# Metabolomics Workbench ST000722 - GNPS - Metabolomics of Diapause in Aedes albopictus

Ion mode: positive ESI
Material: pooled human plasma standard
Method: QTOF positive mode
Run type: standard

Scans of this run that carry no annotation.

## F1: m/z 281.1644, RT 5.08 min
121.0311;49
122.0285;65
149.0219;599
150.0269;958
151.0274;999
206.0868;107
207.0890;209
281.1616;367

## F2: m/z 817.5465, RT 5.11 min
163.1083;34
219.1726;90
470.2164;16
576.2641;74
614.3288;19
632.3251;167
688.3918;420
744.4542;142
800.5173;57
817.5479;999

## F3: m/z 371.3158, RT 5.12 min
59.0631;256
101.0581;122
111.0459;99
129.0545;336
147.0634;175
241.1755;134
259.2002;51
353.3372;59
354.3638;119
371.3177;999

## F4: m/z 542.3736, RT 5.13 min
225.0074;297
235.0283;91
243.0168;129
253.0381;218
495.2904;220
501.4046;97
507.3346;832
507.4417;158
525.3506;121
542.3741;999

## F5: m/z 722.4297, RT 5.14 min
102.1273;111
184.0695;39
364.2682;32
539.4601;34
549.0348;23
581.4888;30
621.3195;86
663.4500;51
705.4858;51
722.4257;999

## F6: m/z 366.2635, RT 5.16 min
88.1133;999
279.0911;32
284.2978;38
366.2645;249

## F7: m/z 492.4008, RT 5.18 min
59.0633;80
100.1127;34
102.1277;805
236.2358;119
264.2659;162
391.2774;49
474.4896;39
475.2759;117
475.3027;91
492.3995;999

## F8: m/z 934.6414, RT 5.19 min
471.2357;44
527.3030;73
581.2366;48
637.3019;82
675.3511;45
693.3683;117
731.4075;69
749.4218;225
805.4869;65
934.6373;999

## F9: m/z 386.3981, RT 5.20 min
324.3643;55
337.3100;64
350.3822;120
351.3177;77
357.2460;90
368.3859;570
369.1317;71
369.2941;71
369.3304;197
386.3947;999

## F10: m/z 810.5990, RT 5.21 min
184.0733;121
669.5581;9
750.4529;22
750.4902;19
751.5124;15
752.5303;120
792.5841;273
810.5954;999

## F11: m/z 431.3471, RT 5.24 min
59.0637;181
165.0897;699
165.1017;368
166.0971;999
167.0725;513
167.0944;713
172.1123;133
191.1111;140
207.0929;194
396.3692;336

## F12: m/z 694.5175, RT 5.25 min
473.2893;30
474.4703;69
492.4763;66
579.5351;418
610.4051;25
664.9883;64
677.4197;24
677.4454;29
692.3145;21
694.5170;999

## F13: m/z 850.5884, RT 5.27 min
184.0726;128
667.5294;22
675.5482;23
676.5488;93
832.5810;560
850.5941;999

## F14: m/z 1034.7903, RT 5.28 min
514.4662;54
638.4456;151
639.4584;34
697.5186;999
698.5362;112
1034.7880;781

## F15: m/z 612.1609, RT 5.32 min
207.0314;120
223.0629;258
281.0502;899
297.0817;558
299.0617;97
355.0690;873
371.1011;67
373.0808;79
595.1361;262
612.1629;999

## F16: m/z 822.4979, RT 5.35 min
184.0727;344
496.3422;101
639.4932;323
724.5382;80
762.4861;34
763.4878;634
804.5535;999

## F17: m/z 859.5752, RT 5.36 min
184.0718;33
413.2659;48
469.3250;62
799.5078;25
799.5380;21
800.4413;21
800.5685;31
801.5771;290
801.6302;29
859.5822;999

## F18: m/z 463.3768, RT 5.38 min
165.0905;517
167.0659;160
193.0870;157
203.1112;190
211.0974;111
338.3477;228
428.3509;296
445.3823;999
446.3694;121
446.3852;161

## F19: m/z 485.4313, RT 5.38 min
59.0625;145
155.0320;19
485.4287;999

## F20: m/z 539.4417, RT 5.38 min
59.0632;243
88.1123;160
191.1048;107
251.0886;65
252.1197;214
494.6047;46
522.3947;203
522.4244;185
522.4515;47
539.4446;999

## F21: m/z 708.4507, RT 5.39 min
88.1120;133
495.4954;44
524.5074;32
525.4971;148
621.3418;132
648.4948;54
649.4907;277
649.5480;44
706.3255;35
708.4454;999

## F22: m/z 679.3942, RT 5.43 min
59.0626;111
184.0728;999
185.0761;169
621.3396;85

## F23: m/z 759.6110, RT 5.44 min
184.0726;292
701.5583;999

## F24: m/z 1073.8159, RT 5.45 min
540.4652;31
664.4586;87
664.4865;38
723.5386;999
724.5447;109
1073.8114;782

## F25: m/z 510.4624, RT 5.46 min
59.0632;204
452.4085;46
469.3268;56
469.3657;688
475.4540;35
492.3203;24
493.3939;49
493.4538;43
510.4617;999

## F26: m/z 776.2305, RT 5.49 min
281.0508;270
297.0815;113
341.0175;221
355.0697;554
371.1009;675
429.0883;359
445.1196;403
503.1071;270
741.1943;298
776.2305;999

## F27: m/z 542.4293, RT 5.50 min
114.0666;230
165.0895;19
225.0051;27
253.0387;24
461.3817;10
469.3563;16
482.3039;10
507.3396;110
525.4119;13
542.4313;999

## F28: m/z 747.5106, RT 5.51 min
301.1403;981
469.3212;47
469.3637;565
689.5564;79
747.5184;999

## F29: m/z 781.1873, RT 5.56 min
184.0719;101
357.0651;24
431.0854;24
448.1257;27
503.3743;36
598.4965;33
664.4626;28
711.5375;29
746.2059;33
781.1906;999

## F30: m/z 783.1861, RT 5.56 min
184.0713;148
185.0767;50
393.3109;36
599.5007;29
711.5336;45
723.5358;49
764.5518;50
765.5547;51
765.5814;43
783.1838;999

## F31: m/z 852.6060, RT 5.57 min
184.0726;127
462.3890;44
793.5269;28
834.5914;819
852.5944;999

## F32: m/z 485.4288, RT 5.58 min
59.0619;318
450.4246;20
467.2744;40
468.3948;80
485.4301;999

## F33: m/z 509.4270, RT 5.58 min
57.0719;23
59.0624;253
102.1252;31
119.0261;90
391.3286;15
451.3687;49
473.4469;50
491.4563;187
492.4408;51
509.4276;999

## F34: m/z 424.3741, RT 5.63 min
59.0614;25
71.0875;30
90.0213;19
162.9512;34
172.0970;210
239.1558;33
355.2567;77
364.2575;191
407.3188;81
424.3765;999

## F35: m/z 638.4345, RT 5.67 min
88.1127;69
279.1165;33
453.1186;53
509.1859;180
565.2438;139
621.3043;999
638.4283;366

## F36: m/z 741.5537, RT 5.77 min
184.0724;26
552.5092;9
558.4855;84
569.4557;12
600.5009;7
682.4726;168
693.4406;14
730.5357;108
731.5413;12
741.5450;999

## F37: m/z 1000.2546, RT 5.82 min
223.0635;103
281.0491;218
341.0171;141
355.0699;646
371.0996;999
429.0847;298
445.1214;696
519.1418;220
521.1258;95
595.1345;165

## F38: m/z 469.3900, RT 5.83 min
57.0734;329
59.0629;155
71.0865;198
199.0939;95
199.1023;284
253.2900;855
452.3250;143
452.3932;999
452.4677;286

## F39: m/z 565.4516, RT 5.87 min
59.0627;97
120.9935;49
289.1815;38
429.3741;46
429.3861;29
489.3925;247
548.4052;181
550.3917;47
550.4230;47
565.4494;999

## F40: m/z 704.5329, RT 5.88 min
124.9994;51
184.0726;999
185.0755;355
686.5656;102
702.3292;47

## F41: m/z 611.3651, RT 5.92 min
387.1123;54
443.1512;22
443.1880;106
499.2393;614
555.3046;361
611.3655;999

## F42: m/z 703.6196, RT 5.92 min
86.0980;45
125.0004;107
184.0735;999
184.8571;84
184.9634;57
185.0657;59
185.1683;48
685.5654;232
701.3373;102

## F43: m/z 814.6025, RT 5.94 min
184.0731;115
756.5546;999
814.6075;290

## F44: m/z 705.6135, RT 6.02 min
124.9999;40
184.0729;999
185.0759;479
186.0772;228
687.5679;89
703.3334;40

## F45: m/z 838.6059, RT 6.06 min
184.0728;104
780.5519;999
838.6041;334

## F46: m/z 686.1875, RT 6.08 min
207.0306;57
223.0617;128
266.9971;46
281.0498;259
297.0839;100
355.0685;781
371.0992;453
391.2841;80
429.0880;135
686.1781;999

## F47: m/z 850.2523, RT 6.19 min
266.9987;36
281.0511;89
341.0177;94
355.0694;382
371.1010;309
429.0864;160
445.1200;199
503.1079;57
815.2148;174
850.2504;999

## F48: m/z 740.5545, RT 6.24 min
184.0728;130
599.5023;543
681.4960;17
740.5499;999

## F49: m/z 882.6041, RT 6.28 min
184.0732;50
605.5477;999
782.5684;71
865.5776;158
882.5975;538

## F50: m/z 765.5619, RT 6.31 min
184.0728;57
580.5362;141
623.5023;82
624.5053;999

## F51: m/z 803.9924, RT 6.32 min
184.0735;521
185.0757;67
599.4907;70
621.4861;953
745.4779;999
758.5580;53
758.5927;64
782.5671;487
783.5647;406
784.5752;183

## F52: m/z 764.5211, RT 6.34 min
184.0730;49
579.5316;273
623.5024;985
764.5301;999

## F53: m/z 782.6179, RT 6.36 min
86.0974;43
124.9994;104
184.0721;999
184.8554;43
184.9606;58
185.1665;38
496.3387;73
526.3267;36
780.0762;178

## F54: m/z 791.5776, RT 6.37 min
184.0724;454
185.0749;57
605.5438;41
606.5537;247
649.5153;101
650.5226;999
758.5773;85
759.5743;47
782.5661;672
783.5729;475

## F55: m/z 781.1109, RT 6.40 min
146.9815;156
184.0735;654
575.5062;229
576.5098;140
597.4866;938
598.4910;531
721.4763;999
722.4787;775
758.5740;146
759.5676;84

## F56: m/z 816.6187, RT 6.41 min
184.0733;124
758.5694;999
816.6165;259

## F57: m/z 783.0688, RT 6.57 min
124.9998;31
184.0736;999
185.0760;72
758.5703;35
780.5525;36

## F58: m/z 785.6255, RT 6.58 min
86.0976;37
125.0003;97
184.0730;999
184.9615;42
185.0754;396
783.0854;176

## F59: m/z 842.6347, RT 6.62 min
184.0733;108
784.5857;999
842.6373;212

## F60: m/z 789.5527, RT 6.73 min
184.0732;999
185.0753;91
186.0789;95
604.5359;64
606.4929;174
730.4872;834
731.6088;900
771.6304;91
772.5897;162
784.5851;150

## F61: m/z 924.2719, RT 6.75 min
281.0504;66
341.0175;83
355.0699;274
371.1013;267
429.0883;230
445.1187;174
503.1075;39
519.1376;36
889.2321;160
924.2686;999

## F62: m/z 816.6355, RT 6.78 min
184.0731;545
757.5092;72
758.5673;999

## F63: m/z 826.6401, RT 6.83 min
184.0723;130
768.5863;999
826.6296;472

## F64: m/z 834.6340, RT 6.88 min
124.9994;68
184.0723;999
524.3699;46
831.9414;160

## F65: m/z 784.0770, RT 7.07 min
184.0729;999
185.0757;44

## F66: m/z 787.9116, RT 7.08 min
86.0975;44
124.9999;108
184.0728;999
184.8559;36
184.9614;50
185.0751;372
524.3697;32
525.3751;48
785.0958;171

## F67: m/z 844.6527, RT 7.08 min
184.0727;107
786.6000;999
844.6494;244

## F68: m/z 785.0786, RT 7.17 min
184.0736;999
185.0768;77
782.5677;44
783.5718;32
785.0697;31

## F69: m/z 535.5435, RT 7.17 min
252.2688;87
253.2723;94
264.2692;973
265.2725;999
282.2783;130
283.2820;139
505.5162;94
517.5163;299

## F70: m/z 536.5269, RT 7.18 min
253.2716;32
264.2684;137
265.2708;281
266.2759;138
281.0520;33
283.2794;40
284.2906;22
506.5179;27
518.5190;73
536.5311;999

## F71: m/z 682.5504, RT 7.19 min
203.1819;30
269.2289;44
287.2385;33
293.2293;38
337.2751;358
361.2718;182
385.2748;45
647.5032;461
665.5156;339
682.5421;999

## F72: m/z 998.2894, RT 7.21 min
281.0519;125
341.0190;121
355.0708;332
371.1022;393
429.0893;298
445.1207;272
503.1080;167
519.1393;60
963.2540;247
998.2897;999

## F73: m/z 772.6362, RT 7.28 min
184.0725;999
185.0746;136
629.5493;75
630.5499;100
631.5548;857
754.6238;97

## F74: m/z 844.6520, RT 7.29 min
184.0723;131
682.6371;33
786.6017;999

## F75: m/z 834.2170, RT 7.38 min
184.0734;229
281.0531;60
355.0701;188
371.1010;219
429.0906;74
445.1180;82
629.5455;55
651.5310;334
775.5212;457
834.2191;999

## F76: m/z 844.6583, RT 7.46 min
184.0729;114
785.5450;66
786.6031;999

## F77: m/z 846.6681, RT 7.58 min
184.0740;140
788.6182;999

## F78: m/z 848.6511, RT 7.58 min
184.0733;133
789.6194;21
790.6224;158
848.6546;999

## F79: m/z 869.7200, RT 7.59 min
184.0733;133
811.6678;999

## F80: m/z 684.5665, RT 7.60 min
311.2346;42
339.2892;251
498.2751;42
554.3360;94
555.3370;99
610.3992;69
611.4062;172
649.5157;252
667.4648;999
684.5589;469

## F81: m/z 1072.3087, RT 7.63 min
281.0506;129
341.0176;120
355.0695;367
371.1004;420
429.0879;304
445.1194;342
503.1067;179
519.1373;81
1037.2698;359
1072.3053;999

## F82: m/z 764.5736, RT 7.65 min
102.1282;213
184.0733;663
185.0761;179
186.0781;75
495.2699;105
551.3313;133
579.5326;309
607.3875;313
663.4509;999
762.1611;44

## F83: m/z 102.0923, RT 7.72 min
60.0464;999
60.0833;180
102.0909;944

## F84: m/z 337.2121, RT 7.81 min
59.0622;999
279.1064;31
337.2139;429

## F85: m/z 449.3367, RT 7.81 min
59.0627;421
162.9455;26
350.3390;13
410.2963;69
419.3155;103
419.8153;42
449.3386;999

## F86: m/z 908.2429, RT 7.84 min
223.0634;17
266.9998;23
281.0525;54
297.0837;21
341.0187;58
355.0697;184
371.1020;200
429.0887;96
445.1182;149
908.2397;999

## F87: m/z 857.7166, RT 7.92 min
184.0727;130
799.6592;999

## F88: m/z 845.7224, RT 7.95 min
184.0729;159
787.5911;35
787.6680;999
845.7172;238

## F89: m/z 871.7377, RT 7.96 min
184.0731;143
813.6856;999
871.7358;224

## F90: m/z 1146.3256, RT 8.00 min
281.0511;92
341.0181;91
355.0701;266
371.1012;300
429.0886;270
445.1201;255
503.1075;120
519.1391;62
1111.2900;334
1146.3252;999

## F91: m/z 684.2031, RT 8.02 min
147.0648;17
207.0316;32
221.0836;63
266.9987;28
281.0496;55
341.0177;233
355.0697;140
400.9844;26
429.0896;345
684.2021;999

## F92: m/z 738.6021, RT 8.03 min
317.2082;61
369.3533;531
465.3433;70
465.3606;59
467.3667;64
549.4942;73
577.5168;107
703.5734;114
703.6058;45
738.6129;999

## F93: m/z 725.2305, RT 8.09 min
59.0632;117
413.2725;132
609.4055;128
643.5295;919
643.5654;161
664.4487;100
665.4512;410
665.4824;193
666.4961;90
725.2319;999

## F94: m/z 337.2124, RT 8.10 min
59.0624;999
279.0873;53
337.2088;528

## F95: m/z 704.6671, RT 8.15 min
59.0624;78
184.0734;194
185.0761;52
317.2108;24
335.2291;35
336.2392;13
369.3505;42
370.3521;70
628.5880;50
704.6593;999

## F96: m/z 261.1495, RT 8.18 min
98.9757;999
99.9784;251
141.0046;477
159.0178;127
159.0285;127
160.0059;254
160.0322;254
172.1082;198
201.0581;949
226.1535;302

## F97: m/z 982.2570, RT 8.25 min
266.9994;17
281.0511;40
341.0164;52
355.0705;158
371.1024;188
429.0893;86
445.1210;128
503.1078;19
519.1407;26
982.2610;999

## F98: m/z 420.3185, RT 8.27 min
57.0742;27
127.1549;27
149.0273;96
296.9998;83
313.0006;85
325.0438;65
355.0759;205
411.3120;49
411.3320;49
420.3199;999

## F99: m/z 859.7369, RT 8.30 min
184.0716;143
801.6809;999
859.7270;194

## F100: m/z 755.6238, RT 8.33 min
59.0623;24
165.0899;45
280.2716;25
430.3774;20
572.5612;34
614.5853;23
614.6210;33
681.5330;20
738.5161;93
755.6154;999
